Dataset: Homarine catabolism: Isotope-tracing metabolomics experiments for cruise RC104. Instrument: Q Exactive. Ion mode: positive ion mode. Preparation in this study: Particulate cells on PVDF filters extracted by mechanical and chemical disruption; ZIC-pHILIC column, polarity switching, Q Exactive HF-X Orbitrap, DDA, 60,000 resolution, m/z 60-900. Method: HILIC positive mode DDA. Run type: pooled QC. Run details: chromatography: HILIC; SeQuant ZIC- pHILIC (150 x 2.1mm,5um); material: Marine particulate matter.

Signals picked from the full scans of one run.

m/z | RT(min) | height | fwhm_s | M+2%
232.154 | 4.98 | 1.8e4 | 81 | -
190.050 | 4.98 | 8.1e3 | 209 | -
134.118 | 5.00 | 8.6e3 | 34 | -
111.039 | 5.00 | 8.4e3 | 55 | -
215.088 | 5.00 | 7.5e3 | 39 | -
380.191 | 5.03 | 2.0e4 | 45 | -
129.102 | 5.03 | 1.5e4 | 39 | -
174.185 | 5.05 | 8.5e3 | 47 | -
83.066 | 5.08 | 1.7e4 | 17 | -
160.062 | 5.08 | 1.2e4 | 23 | -
680.479 | 5.08 | 9.4e3 | 181 | -
84.058 | 5.10 | 3.6e4 | 39 | -
408.222 | 5.10 | 3.1e4 | 38 | -
135.652 | 5.10 | 1.0e4 | 21 | -
119.035 | 5.13 | 3.2e4 | 25 | -
209.052 | 5.13 | 3.1e4 | 50 | -
347.149 | 5.13 | 1.5e4 | 22 | -
293.895 | 5.13 | 1.3e4 | 57 | -
168.025 | 5.13 | 1.2e4 | 61 | -
385.975 | 5.13 | 8.3e3 | 49 | -
141.066 | 5.15 | 2.1e4 | 31 | -
140.056 | 5.15 | 1.9e4 | 26 | -
216.020 | 5.15 | 1.4e4 | 45 | -
154.118 | 5.15 | 9.3e3 | 44 | -
142.069 | 5.15 | 8.9e3 | 22 | -
131.043 | 5.18 | 1.9e4 | 57 | -
140.143 | 5.18 | 8.6e3 | 45 | -
123.941 | 5.20 | 2.5e4 | 76 | -
141.059 | 5.20 | 1.8e4 | 22 | -
140.069 | 5.20 | 1.5e4 | 25 | -
94.547 | 5.20 | 1.3e4 | 12 | -
324.073 | 5.20 | 1.1e4 | 15 | -
300.155 | 5.20 | 7.9e3 | 41 | -
198.079 | 5.23 | 3.7e4 | 23 | -
349.144 | 5.23 | 1.8e4 | 22 | -
300.998 | 5.23 | 1.6e4 | 46 | -
215.089 | 5.23 | 9.2e3 | 41 | -
136.473 | 5.23 | 8.4e3 | 22 | -
277.922 | 5.25 | 2.0e4 | 53 | -
362.899 | 5.25 | 1.0e4 | 56 | -
213.095 | 5.25 | 9.3e3 | 26 | -
115.050 | 5.25 | 8.1e3 | 28 | -
112.051 | 5.27 | 1.5e4 | 133 | -
147.984 | 5.30 | 9.1e3 | 209 | -
144.065 | 5.30 | 8.3e3 | 85 | -
129.139 | 5.35 | 9.5e3 | 92 | -
231.084 | 5.37 | 8.8e3 | 23 | -
225.029 | 5.39 | 1.1e4 | 57 | -
296.045 | 5.39 | 8.1e3 | 182 | -
192.944 | 5.42 | 3.0e4 | 61 | -
129.066 | 5.42 | 1.1e4 | 39 | -
104.107 | 5.42 | 9.5e3 | 73 | -
245.149 | 5.42 | 7.9e3 | 120 | -
225.196 | 5.44 | 7.8e3 | 22 | -
121.089 | 5.44 | 7.7e3 | 35 | -
84.058 | 5.47 | 3.2e4 | 7 | -
116.107 | 5.47 | 1.9e4 | 39 | -
208.918 | 5.47 | 1.3e4 | 47 | -
230.059 | 5.47 | 9.7e3 | 39 | -
115.070 | 5.47 | 8.6e3 | 22 | -
175.108 | 5.49 | 7.7e3 | 43 | -
358.201 | 5.49 | 7.7e3 | 29 | -
143.081 | 5.54 | 1.1e4 | 60 | -
316.284 | 5.59 | 8.1e3 | 51 | -
213.094 | 5.61 | 8.0e3 | 18 | -
229.199 | 5.64 | 8.4e3 | 203 | -
708.511 | 5.66 | 1.4e4 | 24 | -
157.097 | 5.66 | 7.7e3 | 13 | -
240.232 | 5.66 | 7.5e3 | 29 | -
147.959 | 5.68 | 1.0e4 | 16 | -
144.102 | 5.68 | 8.8e3 | 19 | -
126.077 | 5.68 | 8.1e3 | 198 | -
176.143 | 5.71 | 1.4e4 | 29 | -
400.887 | 5.71 | 1.2e4 | 50 | -
427.108 | 5.71 | 1.0e4 | 56 | -
278.211 | 5.71 | 8.5e3 | 203 | -
475.297 | 5.71 | 8.4e3 | 180 | -
316.188 | 5.71 | 7.7e3 | 34 | -
289.175 | 5.71 | 7.6e3 | 20 | -
296.045 | 5.73 | 7.9e3 | 12 | -
107.086 | 5.73 | 7.5e3 | 24 | -
240.170 | 5.76 | 8.9e3 | 86 | -
399.394 | 5.76 | 8.5e3 | 24 | -
140.107 | 5.76 | 7.5e3 | 150 | -
96.064 | 5.78 | 8.6e3 | 123 | -
212.074 | 5.78 | 8.2e3 | 27 | -
256.263 | 5.82 | 1.6e4 | 262 | -
225.196 | 5.82 | 9.1e3 | 17 | -
189.105 | 5.82 | 9.1e3 | 12 | -
200.114 | 5.82 | 8.3e3 | 13 | -
176.035 | 5.84 | 2.4e4 | 22 | -
155.057 | 5.84 | 1.4e4 | 23 | -
171.080 | 5.84 | 9.7e3 | 8 | -
313.143 | 5.84 | 8.9e3 | 113 | -
148.039 | 5.84 | 8.8e3 | 53 | -
262.165 | 5.84 | 7.9e3 | 22 | -
269.161 | 5.84 | 7.7e3 | 27 | -
240.142 | 5.87 | 2.9e4 | 163 | -
83.066 | 5.87 | 2.1e4 | 33 | -
83.056 | 5.87 | 1.8e4 | 15 | -
155.118 | 5.87 | 1.1e4 | 9 | -
196.083 | 5.87 | 9.3e3 | 16 | -
132.056 | 5.87 | 8.6e3 | 38 | -
138.206 | 5.87 | 7.7e3 | 9 | -
520.355 | 5.89 | 2.5e4 | 57 | -
242.158 | 5.89 | 1.1e4 | 19 | -
130.967 | 5.89 | 9.7e3 | 19 | -
138.078 | 5.89 | 8.4e3 | 5 | -
392.287 | 5.89 | 8.2e3 | 182 | -
138.969 | 5.89 | 8.0e3 | 13 | -
262.143 | 5.89 | 7.8e3 | 75 | -
371.326 | 5.91 | 1.3e4 | 36 | -
156.049 | 5.91 | 1.2e4 | 22 | -
93.022 | 5.91 | 1.1e4 | 19 | -
306.181 | 5.91 | 1.0e4 | 14 | -
171.138 | 5.91 | 9.6e3 | 24 | -
318.112 | 5.91 | 7.8e3 | 16 | -
177.054 | 5.93 | 1.4e4 | 57 | -
312.229 | 5.93 | 1.3e4 | 29 | -
151.086 | 5.93 | 1.2e4 | 8 | -
216.096 | 5.93 | 1.1e4 | 57 | -
275.175 | 5.93 | 1.1e4 | 15 | -
216.066 | 5.93 | 9.2e3 | 104 | -
116.127 | 5.93 | 8.8e3 | 42 | -
188.128 | 5.93 | 8.6e3 | 11 | -
82.865 | 5.93 | 8.2e3 | 26 | -
181.170 | 5.93 | 7.9e3 | 18 | -
148.993 | 5.96 | 3.4e4 | 66 | -
208.169 | 5.96 | 2.0e4 | 129 | -
428.275 | 5.96 | 1.9e4 | 27 | -
192.175 | 5.96 | 1.5e4 | 18 | -
166.072 | 5.96 | 1.3e4 | 27 | -
235.913 | 5.96 | 1.3e4 | 14 | -
213.094 | 5.96 | 1.1e4 | 13 | -
60.045 | 5.98 | 2.4e4 | 26 | -
384.402 | 5.98 | 2.1e4 | 12 | -
384.358 | 6.00 | 3.0e4 | 146 | -
138.084 | 6.00 | 2.5e4 | 10 | -
145.982 | 6.00 | 1.6e4 | 16 | -
84.058 | 6.02 | 4.4e4 | 40 | -
343.295 | 6.02 | 3.6e4 | 212 | -
195.123 | 6.02 | 2.3e4 | 5 | -
66.035 | 6.02 | 2.0e4 | 40 | -
493.327 | 6.02 | 1.4e4 | 22 | -
220.118 | 6.02 | 1.3e4 | 38 | -
138.024 | 6.04 | 4.3e4 | 13 | -
189.098 | 6.04 | 3.0e4 | 9 | -
124.071 | 6.04 | 2.5e4 | 26 | -
137.969 | 6.04 | 1.7e4 | 37 | -
164.136 | 6.04 | 1.7e4 | 40 | -
94.547 | 6.04 | 1.6e4 | 35 | -
332.185 | 6.04 | 1.3e4 | 48 | -
83.257 | 6.04 | 9.3e3 | 14 | -
203.131 | 6.06 | 4.1e4 | 23 | -
147.080 | 6.06 | 3.4e4 | 18 | -
105.045 | 6.06 | 2.8e4 | 245 | -
242.222 | 6.06 | 2.5e4 | 99 | -
283.123 | 6.06 | 1.9e4 | 6 | -
157.170 | 6.06 | 1.8e4 | 13 | -
162.076 | 6.06 | 1.7e4 | 20 | -
172.169 | 6.06 | 1.6e4 | 17 | -
212.143 | 6.08 | 5.1e4 | 281 | -
138.025 | 6.08 | 4.3e4 | 16 | -
93.058 | 6.08 | 3.6e4 | 30 | -
146.042 | 6.08 | 3.5e4 | 15 | -
319.054 | 6.08 | 2.6e4 | 75 | -
138.036 | 6.08 | 2.3e4 | 16 | -
60.058 | 6.08 | 1.6e4 | 26 | -
399.357 | 6.08 | 1.2e4 | 14 | -
146.533 | 6.10 | 5.0e4 | 29 | -
117.066 | 6.10 | 1.7e4 | 70 | -
138.074 | 6.10 | 1.6e4 | 17 | -
60.064 | 6.12 | 5.0e4 | 41 | -
147.082 | 6.12 | 3.8e4 | 19 | -
124.041 | 6.12 | 3.3e4 | 76 | -
138.474 | 6.12 | 2.8e4 | 11 | -
371.326 | 6.12 | 2.5e4 | 17 | -
273.253 | 6.12 | 2.0e4 | 74 | -
91.042 | 6.12 | 1.8e4 | 30 | -
110.060 | 6.12 | 1.8e4 | 27 | -
313.175 | 6.12 | 1.7e4 | 38 | -
400.244 | 6.12 | 1.4e4 | 26 | -
79.042 | 6.12 | 1.4e4 | 31 | -
102.059 | 6.15 | 5.0e4 | 20 | -
168.057 | 6.15 | 4.8e4 | 20 | -
196.004 | 6.15 | 4.3e4 | 15 | -
125.038 | 6.15 | 3.7e4 | 96 | -
99.076 | 6.15 | 2.2e4 | 22 | -
84.048 | 6.15 | 2.1e4 | 19 | -
78.034 | 6.15 | 2.0e4 | 20 | -
202.122 | 6.15 | 2.0e4 | 26 | -
182.102 | 6.15 | 1.6e4 | 20 | -
404.032 | 6.15 | 1.3e4 | 77 | -
100.086 | 6.17 | 4.5e4 | 22 | -
134.117 | 6.17 | 3.0e4 | 37 | -
100.075 | 6.17 | 2.7e4 | 22 | -
219.080 | 6.17 | 2.4e4 | 15 | -
142.080 | 6.17 | 2.2e4 | 23 | -
215.089 | 6.17 | 1.6e4 | 26 | -
144.621 | 6.17 | 1.6e4 | 9 | -
